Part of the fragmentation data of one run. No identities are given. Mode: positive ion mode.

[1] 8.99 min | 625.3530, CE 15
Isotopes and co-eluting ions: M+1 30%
	625.355 / 999
	595.353 / 216
	591.324 / 124
	453.292 / 102
	362.981 / 92
	390.128 / 90
	432.026 / 89
	311.900 / 77
	227.082 / 75
	356.916 / 75
	524.494 / 75
	433.298 / 71
	505.395 / 71
	286.010 / 65
	575.649 / 65
	596.062 / 63
	164.929 / 59
	184.888 / 57

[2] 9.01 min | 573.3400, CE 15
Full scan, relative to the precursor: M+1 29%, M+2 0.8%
	573.341 / 999
	288.872 / 33
	556.040 / 25
	428.048 / 24
	359.194 / 14
	301.161 / 12
	525.158 / 12
	457.231 / 12
	123.117 / 11
	233.108 / 11
	445.170 / 11
	465.306 / 11
	421.243 / 10
	491.278 / 9
	525.122 / 9
	183.098 / 9
	165.089 / 9
	228.129 / 9

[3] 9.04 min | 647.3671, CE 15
	647.372 / 999
	617.365 / 603
	647.359 / 324
	468.018 / 231
	536.780 / 154
	444.031 / 150
	540.287 / 140
	192.004 / 135
	251.094 / 121
	566.638 / 116
	624.165 / 116
	149.099 / 106
	271.153 / 106
	474.034 / 101
	614.682 / 101
	280.311 / 96
	323.972 / 96
	133.028 / 95

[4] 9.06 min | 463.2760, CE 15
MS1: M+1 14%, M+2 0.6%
	463.277 / 999
	409.934 / 48
	288.900 / 44
	214.957 / 39
	284.353 / 34
	308.787 / 32
	283.704 / 32
	323.803 / 31
	415.490 / 30
	425.117 / 29
	117.071 / 28
	422.754 / 28
	169.045 / 27
	397.041 / 27
	176.153 / 26
	242.083 / 26
	449.288 / 24
	198.187 / 24

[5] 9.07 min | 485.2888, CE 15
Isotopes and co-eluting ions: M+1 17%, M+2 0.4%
	485.289 / 999
	442.238 / 113
	246.097 / 44
	288.967 / 44
	224.768 / 42
	416.504 / 42
	419.225 / 40
	184.817 / 39
	331.174 / 38
	254.177 / 36
	408.336 / 35
	351.038 / 34
	429.422 / 34
	402.709 / 32
	274.159 / 30
	448.825 / 30
	179.972 / 29
	457.895 / 29

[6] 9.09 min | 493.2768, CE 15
	404.492 / 999
	451.287 / 780
	455.250 / 658
	330.757 / 633
	347.080 / 585
	217.833 / 560
	351.096 / 512
	435.223 / 512
	223.811 / 487
	224.029 / 487
	227.201 / 487
	296.787 / 487
	357.906 / 487
	326.830 / 463
	359.750 / 463
	493.279 / 463
	252.168 / 461
	379.728 / 365

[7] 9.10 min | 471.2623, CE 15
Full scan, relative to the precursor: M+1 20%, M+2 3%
	205.096 / 999
	209.116 / 699
	346.787 / 699
	437.311 / 674
	228.935 / 649
	427.298 / 649
	272.989 / 575
	194.962 / 524
	127.040 / 492
	116.925 / 475
	375.208 / 475
	219.750 / 425
	328.293 / 375
	335.105 / 375

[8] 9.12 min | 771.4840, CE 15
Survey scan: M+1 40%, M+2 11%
	771.484 / 999
	685.377 / 11
	596.163 / 11
	686.371 / 11
	404.075 / 10
	605.066 / 9
	685.358 / 8
	319.394 / 8
	542.981 / 7
	641.544 / 7
	348.781 / 7
	404.827 / 7
	466.913 / 7
	741.283 / 7
	685.515 / 7
	209.149 / 7
	222.872 / 6
	493.148 / 6

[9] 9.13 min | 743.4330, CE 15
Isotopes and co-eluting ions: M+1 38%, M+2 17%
	743.433 / 999
	325.391 / 39
	718.579 / 36
	727.083 / 16
	296.254 / 15
	487.195 / 14
	641.005 / 14
	489.537 / 13
	684.173 / 13
	684.496 / 13
	567.775 / 12
	224.036 / 12
	642.146 / 12
	232.991 / 11
	446.172 / 11
	521.997 / 10
	537.893 / 10
	242.826 / 10

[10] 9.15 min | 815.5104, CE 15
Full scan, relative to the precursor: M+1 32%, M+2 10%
	815.509 / 999
	704.553 / 44
	497.712 / 41
	654.629 / 36
	264.268 / 28
	694.931 / 26
	521.114 / 19
	740.269 / 19
	753.424 / 19
	729.393 / 19
	806.280 / 19
	670.671 / 16
	646.224 / 16
	502.683 / 15
	711.546 / 15
	239.755 / 15
	379.731 / 15
	636.961 / 15

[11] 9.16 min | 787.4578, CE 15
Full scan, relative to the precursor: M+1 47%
	787.456 / 999
	787.468 / 323
	756.450 / 107
	488.585 / 85
	239.038 / 67
	313.908 / 67
	673.027 / 63
	386.752 / 61
	614.700 / 61
	180.897 / 57
	670.505 / 53
	307.991 / 51
	507.277 / 51
	341.302 / 49
	471.235 / 49
	603.658 / 47
	410.001 / 45
	566.296 / 45

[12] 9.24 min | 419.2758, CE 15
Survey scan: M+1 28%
	419.279 / 999
	419.271 / 311
	129.058 / 95
	146.069 / 71
	304.796 / 61
	375.213 / 61
	146.983 / 56
	242.004 / 56
	337.372 / 52
	184.889 / 45
	285.015 / 43
	209.082 / 43
	302.323 / 41
	320.163 / 41
	378.269 / 39
	149.025 / 39
	293.142 / 37
	173.073 / 35

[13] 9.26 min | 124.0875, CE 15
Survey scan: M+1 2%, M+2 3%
	110.873 / 999
	106.059 / 733
	101.883 / 700
	100.963 / 698
	100.040 / 600
	108.919 / 533
	122.139 / 533
	106.888 / 467

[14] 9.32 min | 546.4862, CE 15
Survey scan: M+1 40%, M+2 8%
	546.484 / 999
	151.111 / 370
	528.473 / 361
	257.900 / 305
	394.758 / 264
	351.976 / 250
	260.989 / 236
	409.728 / 236
	478.440 / 236
	408.369 / 231
	227.962 / 222
	413.284 / 222
	447.380 / 222
	187.151 / 217
	462.007 / 217
	190.156 / 208
	425.183 / 208
	425.474 / 208

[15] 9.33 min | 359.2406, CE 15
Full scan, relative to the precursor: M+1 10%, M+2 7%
	359.240 / 999
	287.010 / 78
	314.259 / 53
	121.028 / 48
	323.345 / 48
	214.156 / 45
	243.060 / 42
	151.151 / 40
	338.819 / 38
	347.687 / 38
	280.958 / 35
	327.954 / 35
	343.254 / 33
	101.977 / 30
	258.303 / 30
	242.035 / 28
	303.946 / 27

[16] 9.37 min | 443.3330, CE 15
	443.334 / 999
	245.231 / 14
	360.331 / 14
	421.370 / 14
	385.299 / 14
	104.992 / 14
	311.125 / 13
	314.778 / 11
	385.182 / 11
	278.067 / 11
	412.113 / 11
	384.221 / 9
	301.139 / 9
	286.836 / 9
	410.121 / 9
	362.398 / 8
	384.354 / 8
	197.140 / 7

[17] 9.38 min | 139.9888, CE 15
	139.056 / 999

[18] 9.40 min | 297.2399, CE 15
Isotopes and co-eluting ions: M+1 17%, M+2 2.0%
	240.130 / 999
	297.241 / 884
	273.216 / 490
	212.095 / 480
	210.116 / 451
	225.097 / 442
	216.035 / 384
	102.122 / 365
	261.836 / 355
	110.976 / 336
	213.114 / 317
	130.103 / 307
	201.131 / 298
	275.090 / 279
	197.224 / 269
	204.080 / 269
	269.049 / 269
	118.841 / 259

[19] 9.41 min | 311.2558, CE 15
	311.256 / 999
	208.164 / 330
	105.044 / 235
	208.091 / 235
	218.024 / 176
	222.015 / 161
	141.071 / 154
	169.067 / 154
	207.103 / 154
	254.247 / 154
	273.148 / 140
	134.074 / 132
	214.136 / 125
	217.030 / 125
	109.067 / 122
	176.115 / 118
	193.818 / 118
	230.082 / 118

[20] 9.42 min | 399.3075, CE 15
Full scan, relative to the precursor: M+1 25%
	399.307 / 999
	283.260 / 56
	107.085 / 33
	208.095 / 31
	140.883 / 30
	297.209 / 28
	322.071 / 24
	173.030 / 22
	252.915 / 21
	283.277 / 21
	165.019 / 20
	256.725 / 20
	248.099 / 20
	184.891 / 19
	232.970 / 18
	251.160 / 18
	234.898 / 17
	344.179 / 17

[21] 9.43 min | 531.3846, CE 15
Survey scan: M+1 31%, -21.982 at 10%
	531.385 / 999
	105.071 / 21
	409.182 / 17
	183.101 / 16
	529.593 / 15
	481.430 / 14
	213.117 / 13
	421.783 / 13
	215.091 / 13
	475.792 / 12
	121.013 / 11
	216.838 / 11
	501.745 / 11
	473.463 / 10
	504.265 / 10
	366.047 / 10
	271.154 / 10
	450.480 / 10

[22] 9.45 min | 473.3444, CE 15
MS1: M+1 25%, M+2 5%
	473.345 / 999
	436.250 / 9
	138.068 / 8
	348.974 / 8
	229.058 / 7
	109.104 / 7
	352.909 / 7
	145.134 / 7
	177.025 / 7
	132.847 / 6
	151.985 / 6
	212.219 / 5
	369.654 / 5
	250.070 / 5
	138.900 / 5
	300.372 / 5
	344.264 / 5

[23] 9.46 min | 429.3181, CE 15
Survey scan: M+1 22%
	429.318 / 999

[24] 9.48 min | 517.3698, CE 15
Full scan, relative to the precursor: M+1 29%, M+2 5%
	517.367 / 999
	381.243 / 274
	189.122 / 242
	302.881 / 242
	282.874 / 236
	437.128 / 210
	301.991 / 185
	397.870 / 178
	119.006 / 172
	321.832 / 172
	202.865 / 166
	498.583 / 166
	444.380 / 153
	281.049 / 147
	409.323 / 147
	446.407 / 147
	126.987 / 140
	184.889 / 140

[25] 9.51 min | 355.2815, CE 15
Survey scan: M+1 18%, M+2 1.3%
	355.283 / 999
	292.933 / 253
	225.096 / 212
	273.225 / 115
	172.993 / 109
	217.082 / 109
	219.185 / 98
	191.069 / 92
	197.135 / 92

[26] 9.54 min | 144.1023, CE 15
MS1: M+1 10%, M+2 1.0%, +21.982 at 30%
	144.104 / 999
	132.069 / 300
	115.056 / 149
	118.064 / 90
	129.923 / 75

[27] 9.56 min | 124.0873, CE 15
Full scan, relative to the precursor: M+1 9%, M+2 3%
	124.088 / 999
	123.089 / 517

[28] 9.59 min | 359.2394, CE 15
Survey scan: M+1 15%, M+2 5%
	359.241 / 999
	157.907 / 138
	227.085 / 138
	303.127 / 125
	294.806 / 118
	317.099 / 110
	309.937 / 107
	270.244 / 101
	266.988 / 99
	267.039 / 99
	243.898 / 97
	302.808 / 97
	342.344 / 97
	264.913 / 90
	231.248 / 88
	312.271 / 86
	346.750 / 83
	106.061 / 81

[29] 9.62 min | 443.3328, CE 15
	443.333 / 999
	205.764 / 101
	319.155 / 98
	325.181 / 74
	149.132 / 49
	126.058 / 47
	267.090 / 47
	401.240 / 47
	404.258 / 47
	166.082 / 40
	292.808 / 39
	393.440 / 39
	280.994 / 37
	387.214 / 37
	185.885 / 35
	318.071 / 35
	397.906 / 34
	184.885 / 32

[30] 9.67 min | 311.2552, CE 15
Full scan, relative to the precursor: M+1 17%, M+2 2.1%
	311.256 / 999
	121.101 / 39
	233.079 / 38
	261.265 / 29
	109.105 / 28
	240.174 / 28
	254.145 / 28
	188.143 / 26
	195.096 / 24
	170.056 / 23
	152.119 / 22
	171.064 / 22
	181.090 / 22
	227.119 / 22
	149.096 / 20
	253.105 / 18
	296.115 / 18

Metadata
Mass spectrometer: Waters SYNAPT G2-S
